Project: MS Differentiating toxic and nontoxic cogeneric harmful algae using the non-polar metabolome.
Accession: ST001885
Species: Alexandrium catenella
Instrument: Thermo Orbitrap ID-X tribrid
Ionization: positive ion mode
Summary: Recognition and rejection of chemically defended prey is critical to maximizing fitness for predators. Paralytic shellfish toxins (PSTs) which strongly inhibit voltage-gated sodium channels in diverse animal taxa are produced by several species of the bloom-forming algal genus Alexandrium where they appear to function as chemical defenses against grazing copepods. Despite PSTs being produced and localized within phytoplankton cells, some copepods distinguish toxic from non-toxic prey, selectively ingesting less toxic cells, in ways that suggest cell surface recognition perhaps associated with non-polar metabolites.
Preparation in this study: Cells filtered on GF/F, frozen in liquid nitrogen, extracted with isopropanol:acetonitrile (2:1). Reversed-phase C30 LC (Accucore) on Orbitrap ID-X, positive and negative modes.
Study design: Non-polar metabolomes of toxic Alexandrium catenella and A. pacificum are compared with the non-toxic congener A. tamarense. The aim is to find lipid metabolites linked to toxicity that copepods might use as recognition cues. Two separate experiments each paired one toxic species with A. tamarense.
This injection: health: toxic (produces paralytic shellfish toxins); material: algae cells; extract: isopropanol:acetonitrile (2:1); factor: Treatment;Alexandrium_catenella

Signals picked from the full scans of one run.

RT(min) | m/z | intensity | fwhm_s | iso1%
8.33 | 927.741 | 9.4e6 | 10 | -
8.33 | 901.726 | 7.6e6 | 6 | 58
8.36 | 974.817 | 1.2e8 | 4 | 71
8.36 | 1044.895 | 8.5e6 | 4 | 76
8.36 | 1058.911 | 5.6e6 | 4 | 92
8.37 | 998.817 | 8.5e6 | 4 | 79
8.37 | 979.772 | 5.5e6 | 4 | 68
8.37 | 478.389 | 5.4e6 | 6 | 38
8.40 | 950.817 | 1.9e7 | 3 | 69
8.40 | 994.880 | 8.1e6 | 3 | 74
8.40 | 929.757 | 5.1e6 | 3 | 61
8.40 | 1008.895 | 4.9e6 | 3 | 84
8.41 | 924.801 | 1.0e8 | 3 | 64
8.41 | 872.770 | 2.8e7 | 3 | 63
8.41 | 898.786 | 2.7e7 | 3 | 66
8.41 | 1000.833 | 5.9e6 | 3 | 79
8.43 | 918.849 | 5.8e7 | 7 | 64
8.43 | 853.725 | 1.1e7 | 8 | 66
8.44 | 932.864 | 3.0e7 | 7 | 64
8.44 | 876.802 | 9.8e6 | 4 | 58
8.44 | 875.781 | 4.9e6 | 4 | 54
8.44 | 1684.462 | 4.5e6 | 3 | 110
8.46 | 848.770 | 8.7e8 | 6 | 57
8.46 | 1679.506 | 8.7e7 | 4 | 108
8.47 | 1653.491 | 1.5e8 | 4 | 116
8.47 | 549.488 | 9.6e6 | 6 | 44
8.48 | 1627.476 | 9.8e7 | 4 | 113
8.48 | 523.472 | 5.5e6 | 5 | -
8.49 | 822.755 | 8.2e8 | 6 | 56
8.49 | 1601.460 | 1.5e7 | 3 | 93
8.49 | 1632.431 | 5.8e6 | 5 | 119
8.50 | 796.739 | 5.9e7 | 5 | 50
8.50 | 892.833 | 4.9e7 | 7 | 63
8.50 | 827.710 | 1.0e7 | 8 | 53
8.50 | 1658.446 | 6.2e6 | 7 | 123
8.51 | 906.849 | 3.2e7 | 7 | 59
8.52 | 1705.522 | 8.2e6 | 4 | 98
8.52 | 866.817 | 4.5e6 | 6 | 64
8.53 | 900.801 | 1.3e7 | 4 | 68
8.55 | 874.786 | 1.9e8 | 4 | 62
8.55 | 944.864 | 1.6e7 | 4 | 65
8.56 | 958.880 | 9.0e6 | 10 | 63
8.56 | 972.802 | 5.3e6 | 4 | 70
8.57 | 898.786 | 1.8e7 | 4 | 70
8.57 | 879.741 | 6.3e6 | 9 | 60
8.57 | 1142.932 | 5.6e6 | 6 | 78
8.61 | 1154.911 | 1.2e8 | 4 | 89
8.61 | 1159.866 | 5.1e6 | 4 | 89
8.62 | 1128.896 | 6.8e7 | 4 | 83
8.64 | 900.802 | 1.3e7 | 6 | 57
8.67 | 950.817 | 1.4e8 | 5 | 66
8.67 | 1020.895 | 1.1e7 | 4 | 68
8.67 | 1034.911 | 7.0e6 | 5 | 71
8.67 | 955.772 | 5.3e6 | 6 | 58
8.69 | 924.802 | 3.1e8 | 4 | 65
8.69 | 994.880 | 2.7e7 | 4 | 73
8.69 | 1008.895 | 1.7e7 | 4 | 65
8.69 | 929.757 | 1.2e7 | 6 | 68
8.69 | 1831.570 | 5.1e6 | 3 | 125
8.74 | 1002.849 | 1.9e8 | 5 | 73
8.74 | 1028.864 | 1.6e7 | 4 | 81
8.74 | 1072.927 | 1.1e7 | 5 | 88
8.74 | 1086.942 | 8.9e6 | 5 | 76
8.75 | 1007.804 | 9.8e6 | 5 | 69
8.76 | 976.833 | 5.0e7 | 4 | 72
8.76 | 478.389 | 5.9e6 | 17 | -
8.79 | 714.619 | 4.6e6 | 3 | 50
8.83 | 902.817 | 6.7e7 | 4 | 63
8.83 | 881.756 | 1.3e7 | 8 | 64
8.83 | 972.895 | 6.4e6 | 3 | 59
8.84 | 946.880 | 6.0e7 | 7 | 67
8.84 | 960.895 | 3.4e7 | 7 | 62
8.84 | 1761.585 | 9.8e6 | 3 | 138
8.84 | 1740.524 | 5.0e6 | 3 | 111
8.86 | 876.802 | 8.7e8 | 6 | 60
8.86 | 1735.569 | 8.6e7 | 4 | 130
8.86 | 904.831 | 5.8e6 | 5 | 25
8.87 | 1709.554 | 1.2e8 | 5 | 113
8.87 | 577.519 | 9.1e6 | 6 | 37
8.87 | 905.836 | 5.6e6 | 7 | -
8.90 | 904.833 | 5.6e6 | 5 | -
8.91 | 850.786 | 6.5e8 | 6 | 59
8.91 | 1683.538 | 6.2e7 | 4 | 121
8.91 | 1657.523 | 5.7e6 | 4 | 120
8.91 | 1714.509 | 5.3e6 | 7 | 115
8.92 | 920.864 | 6.2e7 | 6 | 62
8.92 | 934.880 | 3.2e7 | 6 | 63
8.92 | 824.771 | 3.2e7 | 5 | 57
8.95 | 855.741 | 1.2e7 | 7 | 60
8.97 | 926.817 | 4.4e6 | 4 | 65
9.03 | 1156.927 | 1.7e7 | 4 | 87
9.10 | 978.848 | 3.9e7 | 4 | 72
9.10 | 902.817 | 1.3e7 | 4 | 56
9.11 | 952.833 | 8.6e7 | 4 | 69
9.11 | 957.788 | 8.3e6 | 5 | 72
9.11 | 1022.911 | 6.7e6 | 4 | 68
9.11 | 1036.927 | 5.2e6 | 4 | 70
9.17 | 1004.864 | 1.2e7 | 4 | 70
9.27 | 904.833 | 5.9e7 | 4 | 63
9.27 | 974.911 | 4.9e6 | 5 | 67
